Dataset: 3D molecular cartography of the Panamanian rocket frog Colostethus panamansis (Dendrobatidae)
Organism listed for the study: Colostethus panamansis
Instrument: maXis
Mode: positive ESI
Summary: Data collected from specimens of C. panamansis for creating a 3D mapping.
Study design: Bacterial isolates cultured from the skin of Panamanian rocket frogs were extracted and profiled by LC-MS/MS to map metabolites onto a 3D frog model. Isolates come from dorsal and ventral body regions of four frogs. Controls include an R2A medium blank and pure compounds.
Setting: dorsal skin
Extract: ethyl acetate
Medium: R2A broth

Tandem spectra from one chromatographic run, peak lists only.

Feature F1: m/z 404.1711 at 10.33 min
strong (>30%): 136.0750
medium (5-30%): 355.2408 213.0340 200.1203 197.1322 165.0112 144.0414 137.0722 98.9947
weak (<5%): 355.1709 311.0983 264.1199 253.1161 227.1355 225.1487 180.0980 156.0904 147.0942 141.1172 115.0487 114.0578 97.0326

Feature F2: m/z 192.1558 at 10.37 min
strong (>30%): 119.0598
medium (5-30%): 176.0305 175.1258 164.0895 158.0910 135.0576 128.0338 120.0639 118.0752 107.0609
weak (<5%): 190.0782 163.1115 150.1056 149.1122 141.0716 136.1053 135.1082 122.0179 110.0834 103.0634 100.0847

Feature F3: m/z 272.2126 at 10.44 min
strong (>30%): 195.1558
medium (5-30%): 255.1777 228.1229 196.1563 193.1748 191.1626 175.1709 167.1572 151.1628 150.9847 149.1484 144.0938 139.0877 137.1093 136.1424 135.0927 125.1072 123.1320 122.0843 111.0912 109.1094 95.0927

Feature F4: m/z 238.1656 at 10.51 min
strong (>30%): 178.1392
medium (5-30%): 179.1461 148.0879 136.1261 123.1049 123.0546 109.0760
weak (<5%): 238.1674 236.1003 210.0937 181.1572 151.1401 149.0958 137.1219 135.0806 133.1098 122.1165 121.0676 109.0309 108.1012 103.0662 95.0654

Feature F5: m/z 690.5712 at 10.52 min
strong (>30%): 550.5428 549.5397
medium (5-30%): 688.3932 551.5499 547.5194 501.2895 451.3521 414.2040 391.1652 389.1274 380.1855 363.1600 311.2833 282.2985 280.2805 247.1489 239.2541 237.2449 216.1723 174.0501 135.1294 95.0953

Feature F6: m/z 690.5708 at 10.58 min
strong (>30%): 550.5439 549.5425
medium (5-30%): 614.2741 551.5456 547.5288 440.2813 415.2388 381.2019 377.0745 335.2048 313.2965 298.1836 295.1973 293.1889 282.3132 280.3015 254.1415 237.2377 225.1174 220.0594 209.2094 185.1817

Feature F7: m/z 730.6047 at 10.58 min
strong (>30%): 590.5755 589.5764
medium (5-30%): 727.5028 622.0565 615.3049 591.5810 457.2100 430.1586 423.3053 401.2679 383.2628 371.1963 365.0704 315.2206 294.3096 265.2740 244.1544 191.2011 184.0919 136.0786 135.1244 109.1088

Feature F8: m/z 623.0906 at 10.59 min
strong (>30%): 623.0909 558.0682 540.0573 478.0360
medium (5-30%): 541.0556 476.0397 458.0257 456.0316 416.0121 414.0158 394.0068 374.0014 351.9901 333.9794 331.9864 289.9689 269.9599
weak (<5%): 479.0370 477.0420 329.9872 311.9789 204.9944

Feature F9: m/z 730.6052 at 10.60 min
strong (>30%): 590.5778 589.5758
medium (5-30%): 714.3878 593.5674 591.5811 383.2372 330.0928 305.1389 294.3126 237.1561 236.1013 189.1464 135.1315 115.0866 97.1098
weak (<5%): 727.4932 592.5981 414.2281 308.2220 265.2795 127.1023 120.0959

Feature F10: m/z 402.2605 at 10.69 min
strong (>30%): 257.1765 211.1651 136.0724
medium (5-30%): 358.2245 312.2234 298.1531 244.2102 243.1519 242.0152 225.1438 215.1581 213.1454 199.1345 195.1310 183.1637 183.1332 173.0364 158.0914 155.1349 137.0791 127.1330 112.0841

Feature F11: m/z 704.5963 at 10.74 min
strong (>30%): 564.5619 563.5531
medium (5-30%): 565.5441 562.5432 561.5936 561.5451 561.5142 523.2981 394.2109 390.2377 361.2218 341.1319 300.1587 300.0947 294.1643 270.2622 239.2578 201.0839 172.0896 152.1165 150.0675 96.1025

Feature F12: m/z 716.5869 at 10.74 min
strong (>30%): 577.5723 576.5587 575.5568
medium (5-30%): 614.2297 578.5712 571.2841 563.5511 436.1407 416.2391 414.1572 386.1537 383.2426 339.3226 337.2688 265.2790 239.1884 237.2468 167.1024 149.1374 132.1237 131.0486 111.1177

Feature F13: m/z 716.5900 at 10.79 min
strong (>30%): 577.5708 576.5641 575.5574
medium (5-30%): 578.5696 563.5614 481.2737 437.2233 414.1495 356.1370 341.1629 340.1556 321.3109 315.1588 308.3261 280.2881 265.2686 248.2698 238.2447 237.2309 135.1292 121.1099 109.1143

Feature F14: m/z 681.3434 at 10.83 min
strong (>30%): 681.3354
medium (5-30%): 679.5326 679.1801 662.4658 635.4021 635.3274 592.3355 591.3319 589.3093 539.5199 422.2340 351.1584 335.2511 314.1648 313.3052 286.1287 270.2720 221.1710 205.1053 183.1664 122.0741
weak (<5%): 281.2267

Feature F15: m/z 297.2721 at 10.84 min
strong (>30%): 283.0565 267.0236 265.0406
medium (5-30%): 295.1444 285.0518 284.0557 282.0707 281.0765 269.0136 268.0226 266.0433 252.1455 250.1865 249.0148 237.2452 237.1375 226.0647 225.0695 219.1884 200.1184 187.1738 121.1179

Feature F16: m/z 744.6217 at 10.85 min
strong (>30%): 603.5906
medium (5-30%): 605.5906 604.5988 441.2014 438.2373 412.1733 399.2916 378.2045 360.1115 336.1789 279.1051 265.2762 253.1202 245.1067 213.1450 211.1708 209.1412 197.1016 184.0925 182.0931 141.0834 95.0967

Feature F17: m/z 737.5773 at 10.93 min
strong (>30%): 737.5679
medium (5-30%): 735.4851 697.5491 621.2977 597.5445 594.5709 593.5562 471.2343 467.1130 440.3263 439.2697 433.2323 425.2588 422.2729 417.1584 395.2307 367.2407 263.1920 227.1573 218.0910 210.1438 140.0851

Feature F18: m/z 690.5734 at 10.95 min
strong (>30%): 550.5461 549.5391
medium (5-30%): 551.5469 547.5286 239.2621 237.2443 135.1299
weak (<5%): 672.1215 361.2720 339.3186 335.2522 328.2911 312.1462 309.1407 280.2892 277.1737 244.1546 243.0778 238.2469 131.0448 123.1279 97.1105

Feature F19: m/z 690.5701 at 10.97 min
strong (>30%): 550.5453 549.5387
medium (5-30%): 551.5471 313.3063 282.3058 239.2605 237.2443 211.1162 109.1068 95.0977
weak (<5%): 687.4778 547.5337 459.2890 458.2535 408.2183 405.1031 393.2889 385.1962 378.1081 311.2910 213.1005 135.1316

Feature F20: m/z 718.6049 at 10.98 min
strong (>30%): 578.5721 577.5746 575.5622
medium (5-30%): 580.5842 579.5847 576.5591 313.2974 309.1074 280.2887 265.2771 245.1229 239.2528 165.1786 149.1498 123.1297 97.1068
weak (<5%): 564.5456 351.2814 311.2921 263.1615 240.2636 121.0915

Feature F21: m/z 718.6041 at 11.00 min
strong (>30%): 578.5750 577.5723 575.5574
medium (5-30%): 580.5864 579.5855 576.5651 563.5626 339.3186 313.3061 308.3372 265.2804 239.2590 221.2446 151.1649 149.1462 121.1145 111.1286
weak (<5%): 403.2101 309.3271 169.1006 122.0478 95.0916

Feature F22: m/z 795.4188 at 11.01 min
strong (>30%): 795.4131
medium (5-30%): 565.3235 486.2426 353.0995 306.1102 239.1576 226.2033 97.0833
weak (<5%): 793.6971 749.4165 707.4070 706.4353 599.3646 541.2736 469.2515 452.2807 367.2240 367.1488 334.0329 330.1839 215.1637 187.0850

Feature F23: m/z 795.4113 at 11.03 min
strong (>30%): 795.4182
medium (5-30%): 705.4152 659.4175
weak (<5%): 750.3732 749.4277 706.4133 554.3139 501.1634 495.3471 441.1893 422.1918 402.1580 386.0896 379.0821 360.2362 354.1288 352.1357 349.2170 285.1550 281.1292 262.1028 149.1121

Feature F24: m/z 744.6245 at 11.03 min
strong (>30%): 604.5899 603.5908
medium (5-30%): 742.3857 605.6192 580.3051 455.2122 399.1440 385.6940 371.2017 339.3116 320.2981 312.0966 308.3247 265.2798 262.0619 247.2646 245.1046 243.1044 243.0526 194.1132 184.0887 119.0296

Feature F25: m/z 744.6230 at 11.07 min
strong (>30%): 604.5874 603.5874
medium (5-30%): 742.3908 606.6025 605.5983 589.5813 487.1925 427.2841 423.8077 418.1729 392.2634 383.2036 372.1546 369.2887 367.1624 357.1783 318.0958 265.2794 184.0896 149.1463 141.1376 136.1333

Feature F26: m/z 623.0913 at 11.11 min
strong (>30%): 623.0893 540.0559 478.0340
medium (5-30%): 558.0720 541.0574 476.0388 458.0324 456.0320 416.0125 414.0155 394.0074 351.9942 349.9996 331.9846 329.9880 289.9717 287.9718
weak (<5%): 479.0371 396.0026 309.9767 291.9676 274.9594

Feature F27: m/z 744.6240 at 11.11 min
strong (>30%): 604.5967 603.5920
medium (5-30%): 605.5992 589.5793 481.3976 359.0789 323.1977 303.0797 294.1369 267.1493 266.2743 265.2826 259.0930 181.1019 164.0284 147.1091 135.0932 123.1288 111.1259 111.0930 103.1349 97.1119

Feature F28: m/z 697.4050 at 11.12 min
strong (>30%): 697.4033
medium (5-30%): 695.3912 695.3329 695.2878 694.3602 506.2057 498.1753 496.2224 440.2179 407.2422 361.3793 353.2668 309.1574 303.1917 263.0732 253.0917 251.1242 237.1324 235.2003 230.1371 149.1119 115.0915

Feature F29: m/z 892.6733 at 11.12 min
strong (>30%): 590.5769 589.5738
medium (5-30%): 889.6317 591.5803 573.2748 546.2469 542.2148 532.1138 528.2351 491.2571 458.2430 406.1676 351.3243 339.2390 337.2617 329.2127 229.0672 206.0456 196.1613 188.1109 171.1025 131.0477

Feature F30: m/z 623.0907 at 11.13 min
strong (>30%): 623.0918 558.0675 540.0575 478.0335
medium (5-30%): 541.0592 476.0376 458.0294 456.0280 416.0126 414.0170 396.0039 394.0052 353.9867 351.9939 331.9871 291.9664 289.9698 287.9754 269.9644 245.9613
weak (<5%): 374.0022 329.9871

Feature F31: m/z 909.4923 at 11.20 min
strong (>30%): 909.4979
medium (5-30%): 830.2915 604.6089 604.5751 524.1409 515.2696 400.2427 387.0821 350.1779 319.2596 291.1248 289.2011 282.0768 281.2474 268.0775 254.1230 231.1309 212.1510 206.1226 190.1775 181.1031 177.0989

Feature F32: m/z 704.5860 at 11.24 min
strong (>30%): 564.5580 563.5552
medium (5-30%): 566.5514 565.5550 561.5361 325.3071 313.2988 294.3056 239.2585 149.1463 95.0960
weak (<5%): 562.5549 549.5470 454.3357 433.2612 419.3248 393.2727 317.1589 234.2484 151.1643 123.1338 109.1063

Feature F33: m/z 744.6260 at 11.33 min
strong (>30%): 604.5971 603.5945
medium (5-30%): 606.6003 605.5934 308.3200 266.2812 265.2754 247.2674 177.0974 163.1675 135.1299 109.1112
weak (<5%): 589.5660 492.2162 487.1907 355.1837 282.1851 181.1636 149.1435 127.1029 98.1149 95.0899

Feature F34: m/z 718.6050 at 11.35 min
strong (>30%): 578.5743 577.5703 575.5565
medium (5-30%): 579.5800 576.5638 339.3257 265.2776 239.2558 149.1440 135.1308
weak (<5%): 422.2211 313.3027 311.2874 308.3227 294.3092 282.3036 266.2836 247.2623 237.2416 121.1124 109.1094 97.1110

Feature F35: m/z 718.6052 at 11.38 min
strong (>30%): 578.5739 577.5723 575.5558
medium (5-30%): 579.5821 576.5631 339.3196 308.3215 265.2760 239.2591 109.1121 95.0942
weak (<5%): 340.3230 313.3008 282.3072 280.2954 247.2637 238.2466 237.2430 165.1776 137.1457 135.1286 125.1429

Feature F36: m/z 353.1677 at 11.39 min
strong (>30%): 175.1020
medium (5-30%): 310.2422 309.1752 306.1643 291.1617 273.1489 199.1466 189.1215 176.1038 173.1250 159.9630 159.1060 147.1078 135.0544
weak (<5%): 335.2481 307.6810 295.1891 259.1075 186.1356 169.1402 166.0993 166.0729

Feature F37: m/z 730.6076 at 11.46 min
strong (>30%): 590.5782 589.5756
medium (5-30%): 591.5678 325.3100 294.3068 265.2794 184.0933 95.0939
weak (<5%): 727.5751 592.5609 308.3235 251.2521 247.2643 151.1606 149.1449 137.1460 125.1088 123.1275 121.1101 113.1063 109.1087 97.1115

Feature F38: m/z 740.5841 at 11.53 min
strong (>30%): 603.6258
medium (5-30%): 738.6076 695.5716 604.6398 601.5741 600.6025 599.6020 578.6122 577.6009 575.5840 481.4222 426.2843 425.1997 414.2797 339.3584 331.1767 308.3386 291.2713 265.2883 249.1476 164.0347 120.9851

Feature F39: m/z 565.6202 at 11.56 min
strong (>30%): 310.3542 282.3203
medium (5-30%): 563.4472 477.2812 342.2620 328.3859 327.3810 325.1723 322.1449 311.3649 309.3704 300.3548 299.3466 283.3235 281.3388 271.1277 261.1870 223.1371 189.0444 185.0480 184.1328 144.0855

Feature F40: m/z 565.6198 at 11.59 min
strong (>30%): 310.3573 282.3220 281.3381
medium (5-30%): 563.4118 520.3063 477.2747 431.3421 329.2034 327.3875 312.0573 311.3567 309.3677 300.3527 299.3498 284.3230 283.3249 251.1100 201.0969 174.1059 149.1287 141.0731 121.0826

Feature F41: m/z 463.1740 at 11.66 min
strong (>30%): 299.1047 225.0768 223.0959
medium (5-30%): 303.0674 301.0995 300.1030 285.0463 283.0786 281.0921 227.0569 226.0754 224.0979 211.0574 207.0619
weak (<5%): 420.2541 282.1087 267.0405 228.0501 212.0535 193.0418 167.0769 149.0635

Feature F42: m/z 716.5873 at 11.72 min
strong (>30%): 577.6017 576.5877 575.5872
medium (5-30%): 579.6007 578.6029 308.3423 265.2895 247.2785 239.2683 237.2558 109.1150 95.1005
weak (<5%): 339.3410 313.3152 311.2997 280.3088 266.2956 177.1863 137.1498 135.1345 123.1334 121.1208

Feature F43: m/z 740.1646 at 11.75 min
strong (>30%): 603.6240 597.5695 164.0317
medium (5-30%): 738.6241 738.5945 737.6033 697.5807 696.5618 695.5611 601.5786 600.5942 599.5774 598.5652 577.5984 575.5842 554.0769 257.1970 242.1701 239.2802 186.1161 120.9793 115.0931

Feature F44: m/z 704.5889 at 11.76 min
strong (>30%): 563.5867
medium (5-30%): 565.5827 564.5897 561.5739 239.2681 135.1355 109.1166
weak (<5%): 567.5956 562.5712 425.3246 355.1219 325.3193 313.3186 294.3228 270.2800 251.2733 240.2730 225.0777 223.0989 137.1523 123.1347 113.1515

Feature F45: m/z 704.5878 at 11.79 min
strong (>30%): 564.5878 563.5814
medium (5-30%): 565.5678 561.5708 357.1268 355.1225 325.3179 313.3148 294.3211 239.2738 135.1348 97.1186
weak (<5%): 566.5880 314.3150 299.1224 251.2713 225.0771 203.1545 177.1381 107.0958 97.0781 95.0971

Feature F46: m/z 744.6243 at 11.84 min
strong (>30%): 604.6230 603.6208
medium (5-30%): 741.6304 606.6299 605.6395 601.5781 339.3346 308.3358 291.2768 265.2897 247.2772 189.1386 164.0280 121.1204 111.1314 107.1009
weak (<5%): 698.5660 353.3530 293.1267 234.2650 176.1382 155.1703

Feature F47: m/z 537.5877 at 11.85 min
strong (>30%): 282.3191
medium (5-30%): 535.4149 534.2759 523.1954 485.3766 461.3344 460.2585 448.3090 361.3121 352.2044 309.1788 301.0900 299.3524 285.0493 284.3351 283.3206 283.0708 281.3427 267.0338 254.2889 239.1671 97.1157

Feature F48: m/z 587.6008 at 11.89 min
strong (>30%): 584.9048 558.0705 526.2937 466.2975 418.3036 394.0151 379.3456 353.0003 323.1551 319.2018 319.1228 309.0247 306.2147 305.2899 303.1227 293.1102 265.1032 209.0867 183.1723 177.1387 121.0875 109.0782

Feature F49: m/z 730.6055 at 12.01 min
strong (>30%): 590.6031 589.6000
medium (5-30%): 728.6481 728.6066 728.0994 591.6049 339.3317 265.2898 184.0970 109.1187 95.1000
weak (<5%): 687.5529 686.5253 593.5878 325.3159 308.3356 294.3229 233.2642 164.0344 149.1544 135.1331 122.1181

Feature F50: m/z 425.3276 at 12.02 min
strong (>30%): 423.3520 423.1883 382.2841 367.2111 339.1402 335.2413 323.1941 315.1630 313.1212 308.2787 298.1982 297.2281 281.2224 277.2868 237.1604 195.0929 171.0338 163.0917 153.0261 143.1071 125.0896 107.0986

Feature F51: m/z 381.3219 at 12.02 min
strong (>30%): 336.2748 291.2103 279.2043 236.1601 234.1444
medium (5-30%): 338.2856 337.2953 337.2423 292.2028 251.1722 250.1768 235.1769 233.1962 225.1886 199.0963 178.1163 176.0471 139.1414 126.1108 125.1245 112.0894 97.0726

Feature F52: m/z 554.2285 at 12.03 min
strong (>30%): 356.1210 355.1194 299.1035 285.0483 225.0746 223.0938
medium (5-30%): 373.1384 371.1512 359.0762 357.1172 303.0639 301.1021 300.1018 297.1217 286.0470 281.0914 269.0127 267.0345 227.0703 226.0726 224.0953 207.0631

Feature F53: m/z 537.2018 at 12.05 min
strong (>30%): 282.3181 223.0955
medium (5-30%): 534.4727 461.3432 356.1231 355.1223 303.0669 300.0948 299.3517 299.1014 297.1178 286.0570 285.0408 283.3189 283.0684 281.3378 270.0336 269.0271 267.0312 256.3009 225.0684 167.0735

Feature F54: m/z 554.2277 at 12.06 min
strong (>30%): 356.1173 355.1193 300.1031 299.1028 285.0479 225.0735 223.0946
medium (5-30%): 373.1358 371.1537 359.0753 357.1110 303.0621 301.0998 287.0458 286.0456 281.0884 269.0180 267.0369 227.0688 226.0753 224.0938 167.0755

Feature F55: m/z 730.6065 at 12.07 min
strong (>30%): 590.6035 589.6019
medium (5-30%): 727.5770 591.5960 339.3304 265.2871 177.1855 135.1338 121.1196
weak (<5%): 728.6057 728.5642 685.5362 586.5640 293.0551 255.0565 251.2722 161.8820 161.0959 149.1536 111.1270 109.1162 95.0972

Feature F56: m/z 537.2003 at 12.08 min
strong (>30%): 283.3218 282.3166
medium (5-30%): 535.2897 485.3760 461.3422 455.2430 419.2344 385.1979 355.1240 300.0995 299.3446 299.1018 287.0578 285.0526 281.3357 258.2794 254.2819 225.1854 225.0759 193.1035 145.0182 112.0700

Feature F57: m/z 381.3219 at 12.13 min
strong (>30%): 336.2720 291.2117 234.1462 126.1127 112.0903
medium (5-30%): 379.2805 334.2952 321.2584 318.2707 295.2388 279.2032 278.2237 273.1947 263.1814 227.1376 225.1859 189.0904 166.1165 151.1657 124.0923 123.0577 107.0990

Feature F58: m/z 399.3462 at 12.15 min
strong (>30%): 397.3264 356.2417 351.6968 337.2743 336.2769 311.1806 298.1777 297.2188 291.2067 262.1987 238.1660 223.1655 219.1113 219.0874 167.0397 165.1174 144.0603 142.0997 142.0719 109.1251 96.1046 95.0980

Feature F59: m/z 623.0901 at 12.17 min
strong (>30%): 558.0944 540.0802 478.0551 476.0569
medium (5-30%): 620.5323 559.0940 541.0855 456.0485 416.0357 414.0365 396.0221 394.0222 392.0287 352.0138 333.9902 331.9990 311.9905 289.9799 274.9697 267.9777 245.9693
weak (<5%): 458.0432

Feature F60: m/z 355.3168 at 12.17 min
strong (>30%): 353.2392 312.2212 309.2067 308.1726 291.1941 277.1536 214.1256 211.1929 210.0749 201.1308 196.1618 186.1229 176.1283 175.1255 165.1868 157.0594 145.1372 140.0861 127.0934 123.1326 123.0597 103.0901

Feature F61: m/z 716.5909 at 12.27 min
strong (>30%): 577.5933 576.5826 575.5823
medium (5-30%): 578.5942 308.3351 265.2890 237.2567 149.1513 111.1316 97.1144
weak (<5%): 714.5850 572.5452 537.0413 441.3775 393.2921 311.3052 280.3008 219.2380 193.1457 164.0355 153.1472 135.1373

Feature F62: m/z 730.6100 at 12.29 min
strong (>30%): 590.6030 589.5948
medium (5-30%): 728.5530 713.1423 687.5474 685.5180 591.5836 575.5914 564.5874 514.1770 294.3270 272.0862 266.2939 265.2831 241.2488 197.1022 149.1464 137.1512 97.1131 97.0763
weak (<5%): 184.0879 109.1177

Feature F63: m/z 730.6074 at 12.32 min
strong (>30%): 589.5963
medium (5-30%): 728.5883 591.6060 590.6098 565.5654 439.2411 339.3339 327.3708 321.3390 294.3212 265.2831 233.2557 184.0941 164.0226 121.1176 109.1181
weak (<5%): 728.0794 629.6250 438.2736 251.2699 235.2458 113.0695
